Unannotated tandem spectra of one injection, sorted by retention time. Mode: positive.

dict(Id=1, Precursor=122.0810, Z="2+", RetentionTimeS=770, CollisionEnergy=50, masses=[56.0494,57.0334,69.0335,70.0650,74.0601,84.0807,87.0441,104.0705,105.0748,122.0810,130.0863], heights=[1.00,0.54,0.04,0.20,0.07,0.11,0.04,0.99,0.06,0.84,0.03])

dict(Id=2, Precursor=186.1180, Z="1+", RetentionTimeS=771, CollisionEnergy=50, masses=[70.0651,84.0809,99.0437,140.1434], heights=[0.46,1.00,0.30,0.32])

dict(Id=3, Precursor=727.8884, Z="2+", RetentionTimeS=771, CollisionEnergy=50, masses=[228.3650,228.4185,228.4704,228.5724,268.1269,299.2563,727.8920,914.9722], heights=[0.18,1.00,0.20,0.12,0.13,0.13,0.48,0.18])

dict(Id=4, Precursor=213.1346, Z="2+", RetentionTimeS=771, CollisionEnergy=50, masses=[58.0652,60.0555,69.0701,70.0651,72.0808,83.0603,84.0443,86.0963,93.0447,110.0713,116.0706,139.1234,156.1140,175.1190,228.3958,228.4268,288.2039], heights=[0.08,0.11,0.05,0.24,0.06,0.16,0.04,0.32,0.15,1.00,0.05,0.04,0.04,0.19,0.06,0.16,0.12])

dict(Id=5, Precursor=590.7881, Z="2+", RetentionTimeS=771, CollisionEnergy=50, masses=[127.0868,129.1029,228.3995,228.4307,379.8453,592.7005,631.9483,789.6538], heights=[0.36,0.26,0.56,1.00,0.28,0.26,0.25,0.29])

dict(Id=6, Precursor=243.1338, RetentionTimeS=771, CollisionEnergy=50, masses=[56.0491,70.0650,84.0446,84.0807,86.0327,86.0964,98.0599,98.0964,129.1022,130.0862,147.1133,197.1268,226.1656], heights=[0.05,1.00,0.11,0.71,0.04,0.12,0.32,0.64,0.07,0.10,0.06,0.04,0.05])

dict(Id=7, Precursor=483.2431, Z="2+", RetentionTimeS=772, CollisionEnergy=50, masses=[110.0714,127.0871,132.6628,189.0889,201.2056,207.9343,228.3987,228.4292,259.1740,332.7603,653.3410], heights=[0.35,0.28,0.24,0.24,0.21,0.22,0.44,1.00,0.21,0.28,0.30])

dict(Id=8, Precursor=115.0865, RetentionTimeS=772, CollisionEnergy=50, masses=[70.0650,115.0866], heights=[1.00,0.08])

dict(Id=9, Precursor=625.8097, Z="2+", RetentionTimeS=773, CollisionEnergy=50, masses=[172.8749,228.3577,228.4149,228.4715,1098.4583], heights=[0.16,0.22,1.00,0.18,0.18])

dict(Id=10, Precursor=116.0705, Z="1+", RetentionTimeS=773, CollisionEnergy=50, masses=[70.0651,116.0705], heights=[1.00,0.21])

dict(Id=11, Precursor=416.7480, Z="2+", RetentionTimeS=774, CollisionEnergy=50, masses=[129.1021,173.1284,228.4241,241.1315,279.3603,463.2975,486.2665,632.3754], heights=[0.26,1.00,0.59,0.24,0.19,0.19,0.36,0.35])

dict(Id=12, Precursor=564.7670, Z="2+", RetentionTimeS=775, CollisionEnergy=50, masses=[187.1075,228.4055,228.4374,294.8217,642.2738,702.0146,786.3323,913.1093], heights=[0.20,1.00,0.30,0.12,0.14,0.12,0.12,0.12])

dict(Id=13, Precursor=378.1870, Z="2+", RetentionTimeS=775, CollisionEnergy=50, masses=[84.0807,97.9633,152.0322,157.5084,217.1187,228.4249,305.5837,463.1604], heights=[0.19,0.15,0.14,0.15,0.46,1.00,0.18,0.20])

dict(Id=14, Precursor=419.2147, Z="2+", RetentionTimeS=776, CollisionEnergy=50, masses=[127.0867,143.0810,155.0821,185.2000,228.4123,260.0500,683.3508], heights=[1.00,0.39,0.39,0.32,0.59,0.33,0.67])

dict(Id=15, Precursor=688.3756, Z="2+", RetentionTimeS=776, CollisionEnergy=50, masses=[143.0816,155.0807,171.0765,175.9863,214.3149,228.4169,396.5603,483.1725,603.3241,688.3740,808.3871], heights=[0.14,0.09,0.23,0.11,0.09,1.00,0.10,0.11,0.30,0.20,0.10])

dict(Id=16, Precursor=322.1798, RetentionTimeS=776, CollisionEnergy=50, masses=[70.0651,82.0650,84.0807,109.0774,112.0857,128.0707,150.1021], heights=[1.00,0.94,0.71,0.31,0.38,0.33,0.42])

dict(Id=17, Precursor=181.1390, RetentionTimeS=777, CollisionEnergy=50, masses=[61.0589,70.0650,74.0784,76.0941,121.0873,135.1143,164.1123,181.1390], heights=[0.31,0.03,1.00,0.05,0.16,0.08,0.04,0.10])

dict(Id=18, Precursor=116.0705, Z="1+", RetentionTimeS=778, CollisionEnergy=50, masses=[70.0650,116.0705], heights=[1.00,0.22])

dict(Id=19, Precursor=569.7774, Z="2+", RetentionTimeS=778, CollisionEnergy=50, masses=[228.3975,228.4279,302.8994,311.2085], heights=[0.29,1.00,0.12,0.15])

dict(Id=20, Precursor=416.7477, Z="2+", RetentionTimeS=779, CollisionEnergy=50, masses=[94.4722,98.3260,228.4171], heights=[0.13,0.15,1.00])

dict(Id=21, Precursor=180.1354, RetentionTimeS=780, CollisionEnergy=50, masses=[60.0558,61.0589,73.0751,74.0785,76.0947,119.8984,120.0841,121.0871,124.9202,134.1099,180.1362], heights=[0.06,0.44,1.00,0.66,0.06,0.05,0.23,0.06,0.04,0.06,0.15])

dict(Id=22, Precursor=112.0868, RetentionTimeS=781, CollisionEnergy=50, masses=[61.0336,70.0648,78.0337,84.0807,95.0602,112.0865], heights=[0.13,1.00,0.13,0.25,0.79,0.70])

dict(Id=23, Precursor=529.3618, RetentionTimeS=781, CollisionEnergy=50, masses=[62.3636,70.4067,71.7037,77.8713,106.1911,139.6429,228.3965,228.4283,355.4974,475.0479], heights=[0.06,0.06,0.06,0.07,0.07,0.07,0.31,1.00,0.07,0.07])

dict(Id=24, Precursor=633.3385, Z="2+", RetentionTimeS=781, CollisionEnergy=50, masses=[228.4111,405.2236,633.3355,645.5107,672.1542,791.6143,873.2347], heights=[1.00,0.19,0.20,0.19,0.17,0.18,0.17])

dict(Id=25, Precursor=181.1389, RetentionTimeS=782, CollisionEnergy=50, masses=[61.0589,74.0785,76.0942,121.0872,135.1144,164.1118,181.1391], heights=[0.35,1.00,0.05,0.18,0.09,0.04,0.13])

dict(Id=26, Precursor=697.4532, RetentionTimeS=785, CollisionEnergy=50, masses=[76.2309,95.6070,162.2924,175.1197,228.4239,325.0032,613.9982], heights=[0.49,0.41,0.48,1.00,0.75,0.54,0.46])

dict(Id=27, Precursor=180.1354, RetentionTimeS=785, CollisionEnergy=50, masses=[61.0589,73.0751,74.0783,97.0734,120.0845,121.0868,180.1360], heights=[0.53,1.00,0.82,0.11,0.17,0.16,0.14])

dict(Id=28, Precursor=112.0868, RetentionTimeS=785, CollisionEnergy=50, masses=[68.0491,70.0649,84.0812,95.0603,112.0870], heights=[0.12,0.59,0.20,1.00,0.68])

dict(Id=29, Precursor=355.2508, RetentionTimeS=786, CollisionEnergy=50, masses=[52.1040,79.9904,90.2336,109.2600,138.3407,169.9049,228.3744,228.4206], heights=[0.22,0.22,0.22,0.19,0.21,0.19,0.21,1.00])

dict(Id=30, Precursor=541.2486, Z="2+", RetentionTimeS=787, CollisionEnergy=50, masses=[147.2454,228.4176,315.7140], heights=[0.07,1.00,0.07])

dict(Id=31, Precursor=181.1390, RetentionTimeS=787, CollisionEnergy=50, masses=[61.0589,70.0651,74.0785,76.0942,121.0874,135.1143,164.1120,181.1390], heights=[0.32,0.03,1.00,0.04,0.16,0.08,0.04,0.13])

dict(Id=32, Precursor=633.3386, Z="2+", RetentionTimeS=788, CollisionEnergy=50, masses=[143.1172,194.0636,228.3806,228.4303,228.4861,385.6685,405.2216,529.0496,633.3372,882.4983], heights=[0.26,0.20,0.72,1.00,0.21,0.20,0.30,0.27,0.25,0.24])

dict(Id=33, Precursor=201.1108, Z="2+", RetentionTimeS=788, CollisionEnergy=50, masses=[55.1436,58.3276,64.9981,70.0650,72.0810,84.0444,86.0960,116.0708,131.4571,175.1190,179.4217,228.3990,228.4299,289.6222,304.1641], heights=[0.04,0.05,0.04,1.00,0.05,0.11,0.05,0.07,0.04,0.07,0.04,0.11,0.20,0.05,0.06])

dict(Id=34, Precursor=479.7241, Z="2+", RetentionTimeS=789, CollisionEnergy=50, masses=[158.3415,228.4173,359.6910,928.8832], heights=[0.12,1.00,0.13,0.11])

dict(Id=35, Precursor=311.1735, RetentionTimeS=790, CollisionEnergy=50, masses=[56.0494,84.0807,85.0840,129.1022,130.1058], heights=[0.04,1.00,0.45,0.05,0.03])

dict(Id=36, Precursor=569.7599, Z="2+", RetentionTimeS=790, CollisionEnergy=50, masses=[127.0864,143.0822,171.0765,228.4158,372.2238,581.2704,885.5010,907.5005,913.4513], heights=[0.31,0.37,0.28,1.00,0.27,0.21,0.20,0.20,0.23])

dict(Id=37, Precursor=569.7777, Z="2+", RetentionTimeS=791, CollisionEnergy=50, masses=[127.0868,127.8839,143.0818,155.0815,171.0768,184.3081,228.4171,268.1288,372.2233,628.2684,895.3938], heights=[0.21,0.15,0.17,0.20,0.43,0.16,1.00,0.17,0.29,0.28,0.15])

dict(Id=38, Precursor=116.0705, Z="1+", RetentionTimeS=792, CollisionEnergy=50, masses=[70.0650,116.0705], heights=[1.00,0.21])

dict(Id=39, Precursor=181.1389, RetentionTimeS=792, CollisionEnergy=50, masses=[61.0589,68.0496,70.0651,74.0785,76.0941,84.0443,121.0777,121.0871,135.1142,136.0770,146.8582,153.1386,164.1123,171.8707,181.1375], heights=[0.34,0.03,0.09,1.00,0.03,0.04,0.03,0.16,0.08,0.03,0.03,0.04,0.04,0.03,0.12])

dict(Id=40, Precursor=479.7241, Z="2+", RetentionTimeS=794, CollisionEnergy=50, masses=[120.3785,121.1340,132.6888,228.4279,309.4363,352.9923], heights=[0.45,0.53,0.46,1.00,0.51,0.50])

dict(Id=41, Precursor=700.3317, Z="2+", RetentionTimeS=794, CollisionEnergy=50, masses=[211.7533,228.4182,536.0948], heights=[0.14,1.00,0.14])

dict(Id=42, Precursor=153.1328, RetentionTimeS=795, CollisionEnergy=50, masses=[59.0595,89.0975,136.1062], heights=[0.03,1.00,0.14])

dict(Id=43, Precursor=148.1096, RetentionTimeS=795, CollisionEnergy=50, masses=[84.0807,85.0840,131.0898], heights=[0.29,1.00,0.22])

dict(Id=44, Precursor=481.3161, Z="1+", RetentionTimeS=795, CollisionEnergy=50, masses=[225.1282,381.9582,445.1182,453.6696], heights=[1.00,0.75,0.77,0.95])

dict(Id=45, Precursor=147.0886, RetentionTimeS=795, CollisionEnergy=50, masses=[84.0807,130.0862], heights=[1.00,0.19])

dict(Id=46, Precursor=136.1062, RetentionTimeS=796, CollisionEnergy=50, masses=[89.0975,136.1063], heights=[1.00,0.20])

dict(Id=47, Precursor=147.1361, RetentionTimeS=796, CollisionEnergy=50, masses=[84.0807,130.0862], heights=[1.00,0.18])

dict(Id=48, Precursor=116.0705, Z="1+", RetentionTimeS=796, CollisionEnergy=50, masses=[70.0651,116.0705], heights=[1.00,0.21])

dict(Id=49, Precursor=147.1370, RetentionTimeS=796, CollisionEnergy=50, masses=[84.0807,130.0862], heights=[1.00,0.21])

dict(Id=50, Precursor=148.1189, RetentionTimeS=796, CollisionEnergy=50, masses=[84.0807,85.0840,131.0898], heights=[0.31,1.00,0.23])

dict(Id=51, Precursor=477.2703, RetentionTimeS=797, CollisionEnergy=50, masses=[55.0769,157.0649,203.0694,314.1405,331.1653], heights=[0.33,0.70,0.48,0.74,1.00])

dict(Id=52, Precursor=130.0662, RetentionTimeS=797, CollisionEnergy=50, masses=[84.0807], heights=[1.00])

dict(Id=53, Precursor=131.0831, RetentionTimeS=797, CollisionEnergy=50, masses=[84.0807,85.0839], heights=[0.23,1.00])

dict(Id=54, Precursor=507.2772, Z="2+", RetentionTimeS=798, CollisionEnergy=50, masses=[143.0805,143.1184,200.4511,228.3805,228.4266,228.4835,403.1450,413.7153,507.2751], heights=[0.20,0.36,0.18,0.45,1.00,0.23,0.23,0.24,0.69])

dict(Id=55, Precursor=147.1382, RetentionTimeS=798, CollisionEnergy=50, masses=[84.0807,130.0862], heights=[1.00,0.19])

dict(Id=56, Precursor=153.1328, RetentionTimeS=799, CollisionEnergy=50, masses=[89.0975,136.1063], heights=[1.00,0.13])

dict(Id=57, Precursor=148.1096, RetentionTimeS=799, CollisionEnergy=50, masses=[84.0807,85.0839,131.0898], heights=[0.30,1.00,0.23])

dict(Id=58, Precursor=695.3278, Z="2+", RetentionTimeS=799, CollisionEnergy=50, masses=[171.0761,228.4174,268.1314,545.3120,582.2977,695.3286,1221.9191], heights=[0.24,0.95,0.15,0.15,0.21,1.00,0.16])

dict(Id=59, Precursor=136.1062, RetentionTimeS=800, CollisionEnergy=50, masses=[59.0594,89.0975,91.0540,136.1062], heights=[0.03,1.00,0.03,0.21])

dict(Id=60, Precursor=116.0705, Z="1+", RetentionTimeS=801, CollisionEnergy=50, masses=[70.0650,116.0705], heights=[1.00,0.21])

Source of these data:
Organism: Escherichia coli
Mass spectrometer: Thermo Orbitrap Exploris 240
Material: culture supernatant
Time: 0 h
Dose: 4x MIC
Strain: clinical isolate
Title: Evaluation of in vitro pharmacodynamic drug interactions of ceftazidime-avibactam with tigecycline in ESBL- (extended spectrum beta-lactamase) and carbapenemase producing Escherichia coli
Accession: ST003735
